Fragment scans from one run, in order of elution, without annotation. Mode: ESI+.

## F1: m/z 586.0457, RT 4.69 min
Ion m/z  RelativeIntensity
102.0681  200
117.0878  197
124.0805  323
133.0848  999
146.0942  216
177.1105  754
178.1166  254
221.1369  218
558.0150  705
586.0441  322

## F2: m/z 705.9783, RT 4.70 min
Ion m/z  RelativeIntensity
133.0858  999
177.1097  270
188.0975  171
203.0813  172
210.1167  314
212.1413  184
268.1423  184
277.8111  188
644.0047  825
645.0164  362

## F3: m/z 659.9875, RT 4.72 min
Ion m/z  RelativeIntensity
133.0844  999
144.0790  205
146.0928  198
151.0475  227
177.1101  555
243.1195  196
471.9295  221
582.0223  191
602.0161  369
657.9823  218

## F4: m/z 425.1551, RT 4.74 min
Ion m/z  RelativeIntensity
105.0693  99
160.0304  115
175.0031  143
203.0316  88
241.0496  90
289.1068  79
344.3810  82
365.4297  82
398.2193  119
425.1561  999

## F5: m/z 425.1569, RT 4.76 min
Ion m/z  RelativeIntensity
101.0582  113
105.0702  167
161.0996  127
176.0577  76
241.9999  118
262.0801  95
292.9476  96
323.2188  77
383.0027  86
425.1599  999

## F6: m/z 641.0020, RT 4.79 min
Ion m/z  RelativeIntensity
196.0064  138
237.1828  132
320.8754  112
493.2548  112
540.0016  117
556.2918  149
581.2367  119
602.0270  999
602.1495  117
603.0292  270

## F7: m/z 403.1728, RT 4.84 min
Ion m/z  RelativeIntensity
119.0474  999
129.0530  90
163.0712  103
170.9528  81
186.8689  71
274.9980  105
323.2204  100
326.1727  81
342.2534  73
357.2138  123

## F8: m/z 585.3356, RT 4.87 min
Ion m/z  RelativeIntensity
124.1216  131
202.1058  367
216.1012  230
216.1204  440
218.0707  123
261.1120  138
324.2183  220
371.2163  999
490.1722  158
558.0219  546

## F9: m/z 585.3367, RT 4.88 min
Ion m/z  RelativeIntensity
115.0449  102
133.0824  240
202.1064  162
216.1233  999
261.1166  111
324.2064  103
371.2189  415
475.1118  114
558.0146  171
585.3304  126

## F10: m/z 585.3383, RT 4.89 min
Ion m/z  RelativeIntensity
159.0627  231
202.1059  334
216.1207  999
324.2167  215
336.0504  207
371.2089  299
504.9297  188
515.2730  163
558.0026  287
585.3408  383

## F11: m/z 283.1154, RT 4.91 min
Ion m/z  RelativeIntensity
97.1069  85
117.0685  90
131.0698  65
135.0831  79
157.0992  101
182.9751  67
183.1929  67
211.0356  68
224.9337  73
240.2314  999

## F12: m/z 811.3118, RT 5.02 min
Ion m/z  RelativeIntensity
344.8830  71
409.1589  183
425.1342  999
426.1375  137
427.1327  146
445.4329  105
505.0050  76
534.8228  64
642.9930  66
644.0035  69

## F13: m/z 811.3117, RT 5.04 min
Ion m/z  RelativeIntensity
239.1267  170
301.9077  144
409.1672  357
410.1625  221
425.1371  999
427.1262  304
531.1117  182
565.6846  168
629.9865  142
697.9460  146

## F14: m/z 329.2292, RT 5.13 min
Ion m/z  RelativeIntensity
109.0868  132
142.0742  109
157.0147  116
270.2496  52
280.9340  102
282.2157  84
301.1659  82
327.1928  69
329.2289  999

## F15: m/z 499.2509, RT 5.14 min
Ion m/z  RelativeIntensity
135.0808  99
177.0907  102
209.0789  105
223.1117  115
236.0593  133
255.1564  104
276.0007  107
497.1067  99
497.2650  139
499.2496  999

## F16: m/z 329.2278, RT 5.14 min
Ion m/z  RelativeIntensity
129.0688  116
152.1036  88
220.1087  171
232.1633  92
253.0834  154
258.9090  88
259.9555  97
284.2920  87
307.1598  171
329.2276  999

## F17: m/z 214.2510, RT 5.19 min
Ion m/z  RelativeIntensity
121.0240  104
131.9327  107
151.9378  133
182.0072  132
214.2485  999

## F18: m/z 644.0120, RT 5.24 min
Ion m/z  RelativeIntensity
184.1295  185
209.0255  183
260.0664  170
273.1480  174
327.9691  210
582.0140  172
602.0216  378
637.9921  176
641.0340  211
644.0131  999

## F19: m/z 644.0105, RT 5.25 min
Ion m/z  RelativeIntensity
167.0340  320
186.0586  334
199.1250  367
214.1598  338
236.1267  334
260.8620  305
353.8788  309
522.0329  356
602.0265  999
642.3113  334

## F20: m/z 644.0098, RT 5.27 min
Ion m/z  RelativeIntensity
125.9903  175
143.0690  214
207.0032  184
216.1665  179
299.0277  173
327.2408  210
565.3863  192
602.0148  294
602.0559  334
644.0118  999

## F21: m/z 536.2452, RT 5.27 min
Ion m/z  RelativeIntensity
131.0823  261
154.1238  248
214.1591  455
214.1875  196
215.1662  238
356.1837  280
416.2082  361
476.2299  634
477.2329  203
536.2448  999

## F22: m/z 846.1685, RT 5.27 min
Ion m/z  RelativeIntensity
191.0096  96
261.1481  93
355.0738  104
391.3114  96
428.4826  95
429.1391  110
436.1634  110
501.1057  91
644.0063  999
645.0066  263

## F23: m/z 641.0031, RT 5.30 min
Ion m/z  RelativeIntensity
137.1272  86
314.1398  118
379.7943  92
470.1775  100
518.0136  103
534.2955  127
539.9890  97
602.0181  999
603.0240  324
640.9949  172

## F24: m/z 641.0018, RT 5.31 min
Ion m/z  RelativeIntensity
325.0880  239
409.1768  307
410.1687  179
422.9312  179
479.9796  197
548.0984  172
580.2692  165
602.0194  999
603.0203  350
641.0059  175

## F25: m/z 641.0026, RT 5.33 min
Ion m/z  RelativeIntensity
210.1074  272
222.1052  316
325.1903  263
409.1919  420
412.4889  272
522.4099  269
602.0225  999
603.0150  258
631.0051  307
640.9937  530

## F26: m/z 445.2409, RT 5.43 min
Ion m/z  RelativeIntensity
101.0565  87
111.0420  466
155.0696  999
173.0804  443
174.0765  120
217.1033  219
255.1589  444
345.1588  138
346.1547  134
445.2428  221

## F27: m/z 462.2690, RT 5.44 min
Ion m/z  RelativeIntensity
111.0425  258
119.0895  183
120.0855  292
127.0666  185
155.0652  235
173.0764  999
173.1317  205
211.1333  351
217.1023  699
445.2372  728

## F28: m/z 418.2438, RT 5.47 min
Ion m/z  RelativeIntensity
101.0597  153
108.0906  161
129.0540  202
155.0678  353
156.0719  223
173.0783  999
204.0283  144
255.1654  248
384.2172  150
401.2131  545

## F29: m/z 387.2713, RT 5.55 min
Ion m/z  RelativeIntensity
105.0691  749
135.0756  771
167.9927  676
191.1439  999
192.1496  691
233.9214  823
265.1101  566
305.2443  647
323.1958  742
331.1374  727

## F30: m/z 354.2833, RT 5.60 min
Ion m/z  RelativeIntensity
101.0926  68
103.0733  999
104.0757  55
107.0659  31
119.0709  103
162.8873  26
163.1307  110
173.0241  34
252.1176  25
323.1253  23

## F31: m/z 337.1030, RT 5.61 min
Ion m/z  RelativeIntensity
103.0742  350
104.0792  86
105.0332  274
106.0363  70
149.0608  165
177.0896  54
197.0103  127
215.0250  112
335.2498  47
337.1073  999

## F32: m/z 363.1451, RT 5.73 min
Ion m/z  RelativeIntensity
112.1151  104
135.0783  99
155.0844  85
273.1469  130
317.1426  551
318.1459  112
335.1508  999
336.1567  173
353.1571  192
353.1817  146

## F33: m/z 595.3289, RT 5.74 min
Ion m/z  RelativeIntensity
317.1419  795
335.1571  999
336.1559  152
353.1619  355
353.1995  126
358.1747  104
453.2104  105
507.0741  124
547.0301  107
595.3340  133

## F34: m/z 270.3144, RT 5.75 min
Ion m/z  RelativeIntensity
144.1425  41
156.1730  77
158.1878  219
159.1913  60
166.9812  38
168.9030  50
199.9467  39
199.9660  46
222.0920  37
270.3122  999

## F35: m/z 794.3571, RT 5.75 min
Ion m/z  RelativeIntensity
307.1929  108
335.1665  113
377.1037  135
389.0515  100
554.2618  105
674.3143  132
734.3350  427
735.3371  253
760.0718  102
794.3547  999

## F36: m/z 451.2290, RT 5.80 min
Ion m/z  RelativeIntensity
100.1102  46
186.1324  30
191.1390  121
203.1437  104
241.1243  55
297.1835  84
353.2467  999
354.2519  190
355.2504  43
451.2319  791

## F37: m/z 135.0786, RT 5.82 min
Ion m/z  RelativeIntensity
95.0471  51
97.1031  45
107.0289  205
107.0475  999
108.0479  184
115.0556  88
116.0605  88
119.0468  83
120.0555  174
135.0768  180

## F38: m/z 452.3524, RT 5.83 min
Ion m/z  RelativeIntensity
100.1110  160
100.1346  33
133.0977  53
147.0767  43
191.1397  80
203.1420  180
297.1839  57
353.2444  999
354.2505  282
355.2496  35

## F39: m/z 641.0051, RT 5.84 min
Ion m/z  RelativeIntensity
170.9857  236
281.1484  250
295.1880  198
337.0171  188
337.1072  203
393.0805  222
449.1512  231
581.9988  296
602.0291  784
639.2952  999

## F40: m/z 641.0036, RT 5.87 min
Ion m/z  RelativeIntensity
129.0704  274
188.9111  178
327.1937  193
331.1822  223
347.9401  182
372.1570  170
469.1034  170
602.0248  999
639.2941  380
640.9956  270

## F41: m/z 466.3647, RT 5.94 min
Ion m/z  RelativeIntensity
191.1388  80
299.0448  99
319.1245  69
332.0135  102
356.9570  112
357.0438  124
367.2635  999
368.2618  96
386.2022  88
404.8010  72

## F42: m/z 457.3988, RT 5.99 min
Ion m/z  RelativeIntensity
112.0796  85
116.0689  180
145.0144  70
158.0771  111
229.1423  74
323.8946  72
380.3182  129
398.3298  297
399.3294  157
457.3959  999

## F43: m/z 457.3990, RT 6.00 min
Ion m/z  RelativeIntensity
116.0687  296
125.1269  113
135.1145  95
158.0811  188
167.9943  114
347.0585  105
380.3164  399
398.3221  814
399.3252  166
457.4001  999

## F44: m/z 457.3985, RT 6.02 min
Ion m/z  RelativeIntensity
114.0878  170
116.0675  307
116.0860  127
158.0892  177
165.1019  135
282.1237  127
380.3192  406
398.3280  392
399.3319  247
457.3967  999

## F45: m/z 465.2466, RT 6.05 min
Ion m/z  RelativeIntensity
121.0827  84
147.0398  75
211.1337  74
224.1591  107
227.0623  89
239.0139  81
295.2031  81
344.0894  79
404.2001  75
465.2451  999

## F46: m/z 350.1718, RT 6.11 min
Ion m/z  RelativeIntensity
110.0510  75
131.0479  106
136.0481  999
171.0652  139
255.1500  97
270.0663  83
275.1994  116
307.0737  61
315.2000  78
333.2426  125

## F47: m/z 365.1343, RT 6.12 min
Ion m/z  RelativeIntensity
203.1441  687
226.1306  706
233.0985  742
234.2032  797
255.1321  779
268.9920  999
299.1996  926
301.1881  687
325.0858  715
338.2113  852

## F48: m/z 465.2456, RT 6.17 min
Ion m/z  RelativeIntensity
154.0687  63
194.8580  84
201.0373  99
204.8864  67
225.0433  94
248.1582  63
363.1932  82
381.1084  73
402.3461  83
465.2443  999

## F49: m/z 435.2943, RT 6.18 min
Ion m/z  RelativeIntensity
111.0399  183
127.0782  181
137.1325  201
155.0667  999
157.0874  218
163.1284  338
173.0801  207
179.0743  148
237.1066  197
317.1782  274

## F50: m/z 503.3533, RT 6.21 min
Ion m/z  RelativeIntensity
135.1147  68
176.9335  62
236.9530  60
257.1167  75
293.1221  98
340.1945  83
368.2076  61
436.8832  57
447.1458  80
503.3525  999

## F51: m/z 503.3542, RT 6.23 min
Ion m/z  RelativeIntensity
176.9718  104
201.0858  95
202.1099  100
235.1404  116
249.1418  104
257.0992  234
258.1155  104
275.1143  219
444.2539  98
503.3501  999

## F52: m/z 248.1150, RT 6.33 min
Ion m/z  RelativeIntensity
120.9910  194
124.0152  266
137.0518  200
149.1149  253
167.0075  223
176.1237  299
185.0096  368
194.1250  108
203.0222  332
221.0296  999

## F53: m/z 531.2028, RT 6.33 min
Ion m/z  RelativeIntensity
185.0098  124
252.0467  114
285.1022  364
303.1107  128
367.1703  104
371.4117  88
414.1503  80
495.2278  260
496.2404  221
531.2079  999

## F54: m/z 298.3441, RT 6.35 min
Ion m/z  RelativeIntensity
115.0517  88
158.1874  130
165.9749  295
169.1056  126
186.2145  182
205.1007  65
211.1460  137
225.0426  64
269.0145  65
298.3433  999

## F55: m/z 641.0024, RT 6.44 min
Ion m/z  RelativeIntensity
152.1472  634
167.9884  646
202.9723  479
249.1012  610
330.1144  550
344.1007  550
365.1385  759
395.2919  497
602.0243  999
619.2432  497

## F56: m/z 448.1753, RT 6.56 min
Ion m/z  RelativeIntensity
155.0120  44
231.0610  37
233.0463  43
273.0781  37
341.1228  56
404.1879  999
405.1992  201
406.1835  70
414.9928  42
448.1744  226

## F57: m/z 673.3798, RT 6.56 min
Ion m/z  RelativeIntensity
111.0414  144
129.0524  260
155.0666  690
173.0777  999
211.1305  329
217.1061  353
255.1561  440
401.2148  408
445.2387  183
673.3808  232

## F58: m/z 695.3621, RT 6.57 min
Ion m/z  RelativeIntensity
695.3546  999

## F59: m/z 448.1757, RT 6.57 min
Ion m/z  RelativeIntensity
121.0885  62
126.0500  61
129.0672  71
155.0203  109
157.0144  79
180.0682  154
232.0397  85
404.1865  999
405.1880  402
448.1742  783

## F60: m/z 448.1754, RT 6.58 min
Ion m/z  RelativeIntensity
155.0817  51
179.0166  47
211.0502  47
232.0397  88
269.1822  41
281.7362  52
404.1855  392
405.1933  78
407.1842  47
448.1763  999

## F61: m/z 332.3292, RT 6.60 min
Ion m/z  RelativeIntensity
155.8550  38
157.0217  46
165.1617  31
219.0555  55
240.2673  509
241.1376  35
241.2705  135
254.8702  26
287.1529  38
332.3267  999

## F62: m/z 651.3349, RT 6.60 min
Ion m/z  RelativeIntensity
106.0625  29
145.0498  18
160.8999  21
219.7877  23
269.2435  19
349.1764  18
500.1176  18
599.2502  68
630.3570  18
651.3345  999

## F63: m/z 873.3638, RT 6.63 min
Ion m/z  RelativeIntensity
404.1871  188
405.1915  46
448.1766  999
449.1808  228
450.1788  59

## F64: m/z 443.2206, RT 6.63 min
Ion m/z  RelativeIntensity
119.0607  144
155.0142  999
156.0204  149
161.9920  86
184.0386  149
210.0587  158
228.0788  113
255.0310  94
272.0556  570
382.1961  374

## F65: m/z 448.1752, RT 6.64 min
Ion m/z  RelativeIntensity
173.1335  127
175.1125  27
185.1315  39
191.1434  84
227.1071  29
255.2084  31
300.0501  52
404.1899  428
405.1920  84
448.1790  999

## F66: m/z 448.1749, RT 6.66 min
Ion m/z  RelativeIntensity
173.1318  91
175.1087  65
185.1295  33
191.1384  38
227.1068  48
300.0585  56
404.1860  445
405.1920  126
406.1807  33
448.1798  999

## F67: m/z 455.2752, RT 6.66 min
Ion m/z  RelativeIntensity
127.1368  34
173.1348  54
190.1597  34
239.0867  30
281.1544  33
307.0708  43
339.1637  42
393.1898  170
393.2966  35
455.2729  999

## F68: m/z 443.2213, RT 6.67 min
Ion m/z  RelativeIntensity
131.0369  125
155.0130  999
156.0145  207
184.0409  171
210.0534  307
228.0654  270
272.0562  437
357.1646  149
382.2055  366
441.2534  203

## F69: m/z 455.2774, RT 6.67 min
Ion m/z  RelativeIntensity
111.0449  65
132.0895  62
138.1341  62
174.1307  55
175.1383  66
191.1393  58
221.0741  63
375.1873  79
393.1906  111
455.2761  999

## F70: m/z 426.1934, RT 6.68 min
Ion m/z  RelativeIntensity
95.0468  127
109.0860  138
119.0572  568
155.0151  999
163.1301  130
173.1245  128
272.0520  138
324.3224  402
357.1711  203
393.1877  230

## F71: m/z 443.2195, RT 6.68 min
Ion m/z  RelativeIntensity
119.0561  371
155.0139  678
156.0177  179
190.1299  197
210.0681  232
228.0669  212
272.0561  999
273.0519  227
382.2064  168
383.2084  263

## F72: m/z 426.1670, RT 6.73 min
Ion m/z  RelativeIntensity
166.0665  655
167.9879  266
234.0105  737
234.9919  258
246.9900  279
262.0030  339
316.0812  410
344.0835  999
345.0899  339
426.1611  331

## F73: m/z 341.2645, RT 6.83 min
Ion m/z  RelativeIntensity
132.0430  55
154.9717  42
161.0959  38
165.0877  38
167.9951  75
175.1115  101
191.1415  999
192.1469  102
325.2113  104
341.2639  195

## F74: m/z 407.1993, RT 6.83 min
Ion m/z  RelativeIntensity
105.0345  805
105.0683  999
106.0787  150
190.0994  114
192.1380  195
239.1374  174
251.1002  218
303.1363  308
329.1558  88
407.2022  323

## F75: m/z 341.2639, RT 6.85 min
Ion m/z  RelativeIntensity
123.1178  119
130.9734  111
151.9782  141
167.9927  231
177.0418  147
191.1438  999
192.1456  244
256.2634  99
257.2847  119
341.2682  185

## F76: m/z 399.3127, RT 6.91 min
Ion m/z  RelativeIntensity
133.9664  382
140.0073  371
193.7990  375
194.0152  314
229.9160  443
315.1339  325
317.0942  333
318.1465  314
333.1950  999
375.1663  488

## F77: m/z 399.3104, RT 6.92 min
Ion m/z  RelativeIntensity
112.1116  101
114.9595  118
115.9621  179
135.0758  115
208.9617  118
297.1681  133
339.2845  91
353.2379  92
377.1982  92
399.3067  999

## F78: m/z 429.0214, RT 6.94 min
Ion m/z  RelativeIntensity
127.0219  32
167.9914  712
168.9941  44
169.9857  68
234.0423  71
235.0369  24
262.0355  999
263.0412  234
264.0393  47
265.0394  33

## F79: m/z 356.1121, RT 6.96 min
Ion m/z  RelativeIntensity
99.0609  610
105.0620  543
112.0805  500
133.0639  472
147.1189  571
164.1094  818
175.1149  670
225.0859  472
354.3107  719
356.1134  999

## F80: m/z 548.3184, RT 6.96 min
Ion m/z  RelativeIntensity
106.0585  174
121.0945  158
202.0397  176
220.0274  176
234.1511  999
235.1429  216
428.2780  254
428.3682  171
488.2842  155
548.3132  221

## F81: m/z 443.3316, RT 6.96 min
Ion m/z  RelativeIntensity
105.0679  111
136.0994  95
149.1256  79
151.0341  87
189.1661  74
191.1077  169
207.1208  113
328.2251  100
340.1577  73
443.3318  999

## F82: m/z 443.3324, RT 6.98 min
Ion m/z  RelativeIntensity
107.0459  178
108.0404  114
133.1041  163
164.1538  166
209.1087  108
226.1496  106
267.2008  116
385.2433  139
420.8843  114
443.3299  999

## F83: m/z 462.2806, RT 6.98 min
Ion m/z  RelativeIntensity
163.1073  230
167.9927  197
190.1189  279
209.1093  194
229.0969  216
290.1388  267
350.1601  327
402.2551  533
403.2620  292
462.2825  999

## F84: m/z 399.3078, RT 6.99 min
Ion m/z  RelativeIntensity
115.9551  622
133.0668  616
155.0112  578
265.9320  534
269.9481  634
285.0958  622
297.1651  628
307.1267  540
330.9213  597
397.2176  999

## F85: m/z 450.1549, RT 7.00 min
Ion m/z  RelativeIntensity
107.0465  412
135.0783  999
137.0370  109
206.0498  107
215.1422  102
228.0910  106
267.0553  113
281.1922  133
448.3531  123
450.1558  150

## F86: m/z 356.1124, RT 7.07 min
Ion m/z  RelativeIntensity
105.0660  141
133.0612  797
147.0809  153
167.9906  231
189.1257  176
266.0566  182
300.0466  292
322.1194  148
336.3233  140
356.1096  999

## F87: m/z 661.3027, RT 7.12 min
Ion m/z  RelativeIntensity
149.1267  56
199.1435  72
301.1677  53
455.1344  113
455.1505  123
456.1376  98
557.2959  57
605.2395  175
606.2468  67
661.3034  999

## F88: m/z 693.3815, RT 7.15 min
Ion m/z  RelativeIntensity
131.0837  54
133.0803  101
189.1140  53
207.1671  51
269.0966  52
381.3263  48
383.1711  49
526.2867  50
686.9410  63
693.3784  999

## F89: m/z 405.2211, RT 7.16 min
Ion m/z  RelativeIntensity
105.0716  190
111.0786  129
152.0592  155
168.9955  117
189.0410  193
212.2006  165
249.1283  373
320.0729  155
327.1733  999
328.1801  170

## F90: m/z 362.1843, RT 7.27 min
Ion m/z  RelativeIntensity
115.0692  80
185.0090  179
250.1114  78
277.1509  88
285.0946  190
288.1782  78
298.1747  72
303.1101  113
360.3630  114
362.1876  999

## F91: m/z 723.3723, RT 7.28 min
Ion m/z  RelativeIntensity
101.0490  126
155.0986  144
311.2948  337
320.6702  129
441.2702  117
465.2173  165
475.2445  116
551.2952  157
557.3052  130
723.3776  999

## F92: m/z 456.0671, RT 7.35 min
Ion m/z  RelativeIntensity
179.9907  314
182.0074  212
191.9915  176
207.0043  939
239.0748  136
255.0911  139
272.0555  203
273.0647  199
289.0834  999
290.0935  142

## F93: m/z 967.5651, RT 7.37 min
Ion m/z  RelativeIntensity
340.1815  87
523.4028  54
587.3936  60
652.4301  48
785.5073  56
788.2294  49
809.2425  53
810.2325  49
853.9985  65
967.5645  999

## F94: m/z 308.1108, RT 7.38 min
Ion m/z  RelativeIntensity
95.0829  92
106.0682  93
113.9797  99
136.0223  187
167.9941  999
169.0016  137
178.1678  121
268.3055  109
290.8993  92
308.1088  232

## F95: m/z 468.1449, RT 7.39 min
Ion m/z  RelativeIntensity
105.0686  999
106.0731  142
260.0240  141
286.0330  78
287.1444  249
311.2938  280
364.0835  657
365.0806  147
368.3528  486
468.1445  887

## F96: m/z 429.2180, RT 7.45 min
Ion m/z  RelativeIntensity
184.0724  231
202.0823  150
219.9948  100
223.0913  166
232.0978  241
247.1642  99
287.1131  116
300.0906  116
329.0779  184
429.2148  999

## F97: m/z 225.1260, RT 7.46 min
Ion m/z  RelativeIntensity
103.0521  148
105.0684  160
107.0471  190
119.0846  308
120.0872  115
128.0601  463
129.0645  274
132.0578  174
147.0801  999
148.0827  462

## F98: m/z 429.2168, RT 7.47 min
Ion m/z  RelativeIntensity
95.0905  978
159.0800  684
223.0934  859
233.1007  692
293.1689  573
343.1922  782
397.2220  580
405.3342  999
426.2903  580
427.3119  901

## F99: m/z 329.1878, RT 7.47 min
Ion m/z  RelativeIntensity
105.0681  604
106.0712  42
147.0809  62
179.0871  48
192.0943  30
203.0824  29
217.0994  38
251.1413  999
252.1441  204
253.1496  38

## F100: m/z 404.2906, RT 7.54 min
Ion m/z  RelativeIntensity
153.0519  113
171.1370  365
172.1382  133
199.1088  94
249.1226  283
294.1418  97
315.0644  94
327.1712  114
334.3092  94
404.2956  999

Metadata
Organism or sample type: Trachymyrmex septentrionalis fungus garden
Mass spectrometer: maXis
Sample: extract: DCM:MeOH 2:1; material: fungus garden; method: C18 UHPLC, maXis Q-TOF ESI
Data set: 20180213 NSF FGA metadata MassIVE
Tags: Fungus-growing Ants, Trachymyrmex septentrionalis
Repository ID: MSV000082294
